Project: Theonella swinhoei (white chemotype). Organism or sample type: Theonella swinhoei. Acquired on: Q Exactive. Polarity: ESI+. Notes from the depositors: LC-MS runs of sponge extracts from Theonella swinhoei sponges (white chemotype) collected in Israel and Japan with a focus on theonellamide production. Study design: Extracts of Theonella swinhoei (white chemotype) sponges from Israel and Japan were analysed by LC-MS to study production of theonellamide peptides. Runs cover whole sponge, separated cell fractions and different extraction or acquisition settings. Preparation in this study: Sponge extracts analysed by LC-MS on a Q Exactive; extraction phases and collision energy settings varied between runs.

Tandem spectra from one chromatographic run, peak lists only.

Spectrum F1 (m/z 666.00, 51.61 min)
Abundant [over 30%]: 264.2683, 278.2839, 279.2872 | Less abundant [5 to 30%]: 157.1222, 175.1328, 227.2004, 233.1743, 265.2719, 266.2837, 280.2913, 359.0280 | Low abundance [up to 5%]: 296.2951, 360.0281, 552.5372

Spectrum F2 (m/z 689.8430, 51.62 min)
Abundant [over 30%]: 227.2003, 255.2315 | Less abundant [5 to 30%]: 184.0733

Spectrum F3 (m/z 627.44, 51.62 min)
Abundant [over 30%]: 175.1328, 227.2001, 278.2838, 431.2576, 461.3047, 462.3076, 499.2393, 527.3880, 571.3790 | Less abundant [5 to 30%]: 264.2681, 285.0092, 375.1938, 432.2604, 487.3203

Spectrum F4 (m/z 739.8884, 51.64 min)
Abundant [over 30%]: 549.4874, 550.4906, 551.5021, 552.5062 | Less abundant [5 to 30%]: 157.1223, 175.1328, 184.0733, 227.2005, 233.1745, 283.2625, 299.0612, 313.2732, 359.0276, 553.5098

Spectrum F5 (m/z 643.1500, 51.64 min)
Abundant [over 30%]: 175.1328, 278.2839, 290.2836 | Less abundant [5 to 30%]: 157.1221, 227.1999, 233.1746, 264.2683, 279.2873, 291.2870, 292.2983 | Low abundance [up to 5%]: 133.0859, 270.2788, 307.2628, 621.4163

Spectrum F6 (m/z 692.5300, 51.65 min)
Abundant [over 30%]: 227.2002, 255.2314 | Less abundant [5 to 30%]: 184.0731, 228.2036, 256.2347

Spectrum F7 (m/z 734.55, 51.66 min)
Abundant [over 30%]: 175.1328, 199.1690, 227.2002, 255.2314, 283.2625 | Less abundant [5 to 30%]: 157.1222, 184.0734, 233.1742, 307.2627, 313.2745, 349.3464, 366.3729, 549.4879, 563.5016

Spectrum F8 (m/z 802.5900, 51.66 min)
Abundant [over 30%]: 175.1328, 184.0733, 219.1743, 227.2002, 233.1744, 299.0613, 307.2628, 413.2658, 520.3630 | Less abundant [5 to 30%]: 225.0425, 236.1490, 301.1407, 418.9942, 502.3512

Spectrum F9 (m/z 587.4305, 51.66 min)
Abundant [over 30%]: 175.1330, 255.2315 | Less abundant [5 to 30%]: 133.0859, 149.0232, 157.1221, 227.2002, 228.2040, 233.1741, 427.2510, 513.3497, 587.4361 | Low abundance [up to 5%]: 135.1172, 219.2107, 514.3500

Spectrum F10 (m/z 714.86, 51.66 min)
Abundant [over 30%]: 175.1328, 184.0732, 233.1744 | Less abundant [5 to 30%]: 157.1222, 159.1378, 176.1364, 227.2002, 291.2162, 307.2625, 367.2672 | Low abundance [up to 5%]: 225.0421, 234.1783, 251.1852, 309.2257

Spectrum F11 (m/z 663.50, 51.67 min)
Abundant [over 30%]: 278.2838 | Less abundant [5 to 30%]: 175.1328, 264.2682, 279.2871, 290.2837, 291.2869 | Low abundance [up to 5%]: 157.1222, 227.2004, 233.1744, 266.2839, 292.2988, 296.2944, 376.2510, 439.2033

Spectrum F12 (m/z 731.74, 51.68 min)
Abundant [over 30%]: 175.1329, 184.0733, 331.3355, 340.3570, 349.3460, 366.3726 | Less abundant [5 to 30%]: 157.1223, 163.1480, 195.0028, 233.1745, 307.2628, 332.3389, 341.3602, 367.3754

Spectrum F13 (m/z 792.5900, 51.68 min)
Abundant [over 30%]: 175.1329, 227.2004, 233.1745, 307.2627 | Less abundant [5 to 30%]: 176.1362, 184.0732, 255.2316, 291.2156, 299.0613, 309.2782, 365.2117, 521.4561, 523.4714, 549.4872

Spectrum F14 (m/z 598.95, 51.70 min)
Abundant [over 30%]: 157.1223, 175.1328, 233.1745, 471.3014 | Less abundant [5 to 30%]: 133.0859, 149.0233, 159.1378, 167.0553, 176.1362, 227.2006, 234.1777, 255.2311, 291.2155, 527.3638

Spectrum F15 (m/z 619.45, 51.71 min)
Abundant [over 30%]: 157.1222, 175.1328, 227.2002, 233.1742 | Less abundant [5 to 30%]: 133.0859, 135.1169, 159.1381, 176.1361, 234.1779, 255.2316, 291.2159, 307.2625, 340.3570, 367.2677

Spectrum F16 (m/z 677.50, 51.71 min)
Abundant [over 30%]: 227.2003, 255.2315, 278.2838 | Less abundant [5 to 30%]: 228.2036, 256.2348, 290.2837 | Low abundance [up to 5%]: 175.1328, 257.2375, 264.2679, 291.2868, 292.2985, 546.5243

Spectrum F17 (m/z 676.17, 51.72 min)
Abundant [over 30%]: 227.2003, 255.2315 | Less abundant [5 to 30%]: 228.2037, 256.2347, 278.2838, 290.2837 | Low abundance [up to 5%]: 175.1329

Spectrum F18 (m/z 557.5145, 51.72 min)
Abundant [over 30%]: 57.0707, 59.0499, 71.0863 | Less abundant [5 to 30%]: 57.0343, 69.0706, 81.0705, 83.0861, 85.1018, 87.0446, 95.0861, 97.1016, 109.1016, 111.1172, 117.0912

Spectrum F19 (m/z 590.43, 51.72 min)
Abundant [over 30%]: 175.1329, 227.2000, 233.1746, 255.2315, 479.2725 | Less abundant [5 to 30%]: 219.2103, 241.2155, 247.2048, 250.2524, 256.2355, 307.2625, 480.2743, 572.5425, 573.5420

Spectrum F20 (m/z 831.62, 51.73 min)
Abundant [over 30%]: 227.2004, 307.2628 | Less abundant [5 to 30%]: 175.1330, 228.2038, 233.1744, 308.2664, 368.1425 | Low abundance [up to 5%]: 225.0427, 278.2844, 299.0612, 355.0700, 359.0282, 367.1362, 369.1479

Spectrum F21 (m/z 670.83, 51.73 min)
Abundant [over 30%]: 157.1224, 175.1329, 227.2004, 233.1746, 290.2838 | Less abundant [5 to 30%]: 285.0091, 299.0616, 307.2633, 355.0694, 359.0277, 360.0277, 361.0253, 429.2325, 590.5127

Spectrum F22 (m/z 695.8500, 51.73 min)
Abundant [over 30%]: 227.2003, 228.2038, 255.2316, 256.2349 | Less abundant [5 to 30%]: 175.1328, 184.0732, 229.2063, 257.2381, 278.2841 | Low abundance [up to 5%]: 157.1222, 162.1127, 185.0772, 233.1755, 679.6000

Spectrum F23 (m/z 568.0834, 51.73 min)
Abundant [over 30%]: 175.1329, 227.2003, 309.2785 | Less abundant [5 to 30%]: 133.0859, 149.0232, 157.1223, 233.1744, 310.2816, 340.3566, 407.8174, 425.8270, 457.2863, 513.3488, 514.3510

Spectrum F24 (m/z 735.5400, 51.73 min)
Abundant [over 30%]: 175.1328, 227.2003, 255.2315 | Less abundant [5 to 30%]: 157.1222, 184.0732, 199.1692, 228.2036, 233.1744, 256.2348, 283.2626, 307.2631, 313.2731, 551.5032, 563.5018

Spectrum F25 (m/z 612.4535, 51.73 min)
Abundant [over 30%]: 175.1329, 443.1766, 499.2391, 500.2422 | Less abundant [5 to 30%]: 133.0860, 157.1221, 227.2001, 233.1744, 264.2680, 299.0613, 387.1126, 444.1810, 501.2472, 610.4356

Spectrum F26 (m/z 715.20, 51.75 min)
Abundant [over 30%]: 175.1329, 184.0733 | Less abundant [5 to 30%]: 157.1223, 227.2003, 233.1744, 307.2629, 713.4975 | Low abundance [up to 5%]: 159.1379, 176.1362, 185.0770, 291.2158, 447.2915, 505.3338, 621.4166

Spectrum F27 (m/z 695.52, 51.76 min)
Abundant [over 30%]: 227.2004, 228.2038, 255.2316, 256.2349 | Less abundant [5 to 30%]: 175.1330, 184.0732, 229.2067, 257.2375, 278.2836, 679.5992 | Low abundance [up to 5%]: 157.1222, 162.1125, 185.0771, 233.1743

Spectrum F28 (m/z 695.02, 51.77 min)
Abundant [over 30%]: 227.2004, 255.2316 | Less abundant [5 to 30%]: 184.0733, 228.2037, 256.2349 | Low abundance [up to 5%]: 175.1330, 229.2065, 257.2378, 278.2840

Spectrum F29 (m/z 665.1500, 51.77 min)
Abundant [over 30%]: 278.2840, 279.2873 | Less abundant [5 to 30%]: 175.1329, 264.2684, 359.0279 | Low abundance [up to 5%]: 157.1222, 227.2005, 233.1744, 265.2719, 266.2839, 280.2907, 292.2995, 376.2520, 439.2035

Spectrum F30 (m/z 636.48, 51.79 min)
Abundant [over 30%]: 157.1224, 175.1330, 233.1747 | Less abundant [5 to 30%]: 133.0861, 149.0233, 159.1380, 176.1364, 225.0429, 264.2683, 291.2149, 299.0612, 307.2628, 340.3571, 367.2685

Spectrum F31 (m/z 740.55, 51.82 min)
Abundant [over 30%]: 551.5032, 552.5065 | Less abundant [5 to 30%]: 157.1224, 175.1331, 184.0733, 233.1743, 278.2841, 299.0614, 313.2733, 344.9756, 359.0285, 549.4877, 550.4914, 553.5098

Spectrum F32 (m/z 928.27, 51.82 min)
Abundant [over 30%]: 285.0092, 286.0096, 287.0068, 299.0614, 300.0618, 301.0589, 355.0696, 356.0702, 357.0677, 359.0279, 360.0283, 361.0258 | Less abundant [5 to 30%]: 223.0634, 225.0423

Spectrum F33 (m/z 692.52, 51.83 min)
Abundant [over 30%]: 184.0733, 227.2004, 255.2316 | Less abundant [5 to 30%]: 228.2038, 256.2349 | Low abundance [up to 5%]: 175.1330, 185.0768, 278.2838

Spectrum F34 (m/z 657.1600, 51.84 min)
Abundant [over 30%]: 157.1223, 175.1329, 233.1746 | Less abundant [5 to 30%]: 159.1379, 173.1326, 176.1362, 227.2004, 278.2839, 290.2838, 291.2165, 307.2626, 367.2687, 505.3320, 621.4203

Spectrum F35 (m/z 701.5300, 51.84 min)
Abundant [over 30%]: 157.1223, 175.1329, 233.1745, 604.5272, 605.5307 | Less abundant [5 to 30%]: 227.2003, 278.2842, 285.0093, 299.0614, 307.2629, 355.0696, 359.0281, 681.6041, 699.5263

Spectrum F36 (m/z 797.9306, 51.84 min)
Abundant [over 30%]: 167.0338, 175.1329, 227.2005, 228.2038, 233.1745, 307.2629, 536.5400 | Less abundant [5 to 30%]: 184.0732, 269.2476, 291.2162, 308.2664, 523.5157, 537.5522, 795.5439

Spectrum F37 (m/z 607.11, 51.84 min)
Abundant [over 30%]: 157.1223, 175.1329, 210.1852, 233.1746 | Less abundant [5 to 30%]: 133.0860, 159.1380, 173.1175, 176.1360, 251.1848, 255.2314, 291.2173, 307.2623, 367.2681, 495.2664

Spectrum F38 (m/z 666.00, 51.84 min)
Abundant [over 30%]: 278.2838, 279.2872 | Less abundant [5 to 30%]: 157.1223, 175.1328, 227.2003, 233.1747, 264.2683, 265.2718, 266.2835, 280.2907, 292.2990, 340.3570, 359.0280 | Low abundance [up to 5%]: 293.3036

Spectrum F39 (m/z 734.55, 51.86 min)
Abundant [over 30%]: 157.1223, 175.1329, 184.0734, 227.2003, 233.1743, 255.2316, 366.3730 | Less abundant [5 to 30%]: 199.1692, 283.2622, 313.2739, 331.3356, 349.3460, 367.3747, 563.5043

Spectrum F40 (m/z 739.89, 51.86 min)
Abundant [over 30%]: 549.4879, 551.5029, 552.5065 | Less abundant [5 to 30%]: 157.1223, 175.1329, 184.0733, 227.2002, 233.1746, 299.0613, 307.2635, 313.2733, 359.0278, 550.4910 | Low abundance [up to 5%]: 737.5016

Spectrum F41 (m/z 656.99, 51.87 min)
Abundant [over 30%]: 157.1223, 175.1329, 233.1746 | Less abundant [5 to 30%]: 159.1381, 176.1362, 227.2002, 234.1777, 278.2838, 290.2836, 291.2172, 307.2632, 309.2266, 367.2682, 505.3340

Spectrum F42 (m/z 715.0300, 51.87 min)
Abundant [over 30%]: 184.0733 | Less abundant [5 to 30%]: 157.1223, 175.1329, 227.2004, 233.1746 | Low abundance [up to 5%]: 159.1380, 176.1367, 234.1774, 291.2156, 307.2634, 309.2264, 563.3781, 621.4183, 679.4578

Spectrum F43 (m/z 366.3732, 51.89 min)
Abundant [over 30%]: 57.0707, 69.0706, 71.0863, 81.0705, 83.0861, 95.0860, 97.1016, 109.1016, 111.1172, 114.0917, 121.1014, 135.1169 | Less abundant [5 to 30%]: 85.1017, 100.0761

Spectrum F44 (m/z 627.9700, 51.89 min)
Abundant [over 30%]: 175.1329, 227.2003, 278.2838, 461.3045, 499.2393, 500.2426 | Less abundant [5 to 30%]: 233.1745, 264.2687, 285.0086, 355.0696, 431.2578, 462.3071, 555.3024, 571.3781

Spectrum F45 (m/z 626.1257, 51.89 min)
Abundant [over 30%]: 175.1329, 227.2004, 278.2838, 431.2587, 461.3050, 499.2391 | Less abundant [5 to 30%]: 157.1224, 233.1742, 285.0091, 299.0613, 355.0695, 443.1775, 462.3087, 571.3778

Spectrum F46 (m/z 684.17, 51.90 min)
Abundant [over 30%]: 175.1329, 278.2840, 604.5272, 605.5309 | Less abundant [5 to 30%]: 157.1223, 233.1747, 279.2874, 280.2906, 285.0092, 299.0612, 307.2627, 355.0693, 359.0280, 602.5117

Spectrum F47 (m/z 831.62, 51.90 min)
Abundant [over 30%]: 175.1330, 227.2004, 233.1745, 278.2841, 299.0615, 307.2629 | Less abundant [5 to 30%]: 225.0427, 285.0093, 308.2674, 309.2787, 340.3567, 355.0692, 359.0276, 365.2122

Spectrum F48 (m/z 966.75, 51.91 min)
Abundant [over 30%]: 227.2003, 309.2783 | Less abundant [5 to 30%]: 228.2034, 285.0092, 310.2813, 355.0693, 359.0276 | Low abundance [up to 5%]: 225.0430, 299.0612

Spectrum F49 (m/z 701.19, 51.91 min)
Abundant [over 30%]: 157.1223, 175.1329, 199.1692, 227.2003, 233.1745, 307.2628, 309.2783, 604.5270 | Less abundant [5 to 30%]: 162.1124, 278.2838, 605.5308, 680.6002, 681.6031, 698.5160

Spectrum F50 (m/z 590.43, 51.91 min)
Abundant [over 30%]: 175.1329, 233.1744, 265.1797 | Less abundant [5 to 30%]: 219.2108, 227.2006, 238.2526, 250.2531, 255.2318, 307.2626, 449.3988, 479.2767, 572.5405, 573.5377, 574.5446

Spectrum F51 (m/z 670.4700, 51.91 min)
Abundant [over 30%]: 157.1222, 175.1328, 227.2003, 233.1744, 290.2836 | Less abundant [5 to 30%]: 225.0425, 285.0095, 299.0613, 307.2632, 340.3573, 355.0696, 359.0279, 360.0285, 361.0257

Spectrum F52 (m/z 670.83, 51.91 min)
Abundant [over 30%]: 157.1223, 175.1329, 227.2004, 233.1747, 290.2838 | Less abundant [5 to 30%]: 225.0426, 285.0093, 299.0618, 307.2632, 340.3562, 355.0702, 359.0283, 360.0291, 361.0255

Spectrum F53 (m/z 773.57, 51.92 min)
Abundant [over 30%]: 175.1329, 184.0732, 233.1745, 307.2629, 365.2117 | Less abundant [5 to 30%]: 227.2003, 285.0096, 291.2168, 299.0609, 349.2162, 355.0700, 359.0280, 587.4462, 599.4468

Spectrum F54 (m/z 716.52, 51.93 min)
Abundant [over 30%]: 184.0733 | Less abundant [5 to 30%]: 157.1223, 175.1329, 199.1691, 227.2004, 233.1746, 309.2783 | Low abundance [up to 5%]: 185.0766, 281.2468, 307.2624

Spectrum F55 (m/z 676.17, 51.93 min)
Abundant [over 30%]: 175.1328, 227.2003, 255.2315, 278.2838, 283.2626, 290.2838 | Less abundant [5 to 30%]: 157.1222, 199.1691, 233.1746, 256.2350, 264.2683, 279.2873, 291.2870, 546.5233

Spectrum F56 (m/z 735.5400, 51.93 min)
Abundant [over 30%]: 175.1329, 227.2003, 255.2315 | Less abundant [5 to 30%]: 157.1223, 184.0733, 199.1691, 228.2036, 233.1745, 283.2628, 307.2627, 311.2934, 313.2735, 551.5019, 563.5029

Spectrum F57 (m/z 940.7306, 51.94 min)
Abundant [over 30%]: 227.2003, 255.2315, 283.2627 | Less abundant [5 to 30%]: 89.0602, 228.2036, 256.2347, 284.2660 | Low abundance [up to 5%]: 71.0862, 81.0704, 83.0862, 85.1017, 87.0447, 95.0860, 109.1015

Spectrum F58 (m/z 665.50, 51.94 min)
Abundant [over 30%]: 278.2838, 279.2871 | Less abundant [5 to 30%]: 157.1222, 175.1328, 227.2003, 233.1745, 264.2682, 265.2717, 266.2838, 280.2907, 292.2994, 340.3568, 359.0277 | Low abundance [up to 5%]: 293.3033

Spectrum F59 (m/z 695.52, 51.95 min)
Abundant [over 30%]: 162.1124, 175.1329, 184.0733, 199.1692, 227.2004, 255.2316, 256.2350, 278.2839, 283.2626, 284.2661, 679.5973 | Less abundant [5 to 30%]: 157.1223, 228.2037, 233.1745

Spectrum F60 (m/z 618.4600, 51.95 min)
Abundant [over 30%]: 157.1224, 175.1329, 233.1744 | Less abundant [5 to 30%]: 133.0860, 159.1379, 176.1363, 227.2005, 291.2158, 307.2626, 309.2273, 340.3570, 447.2924, 563.3765, 572.5399
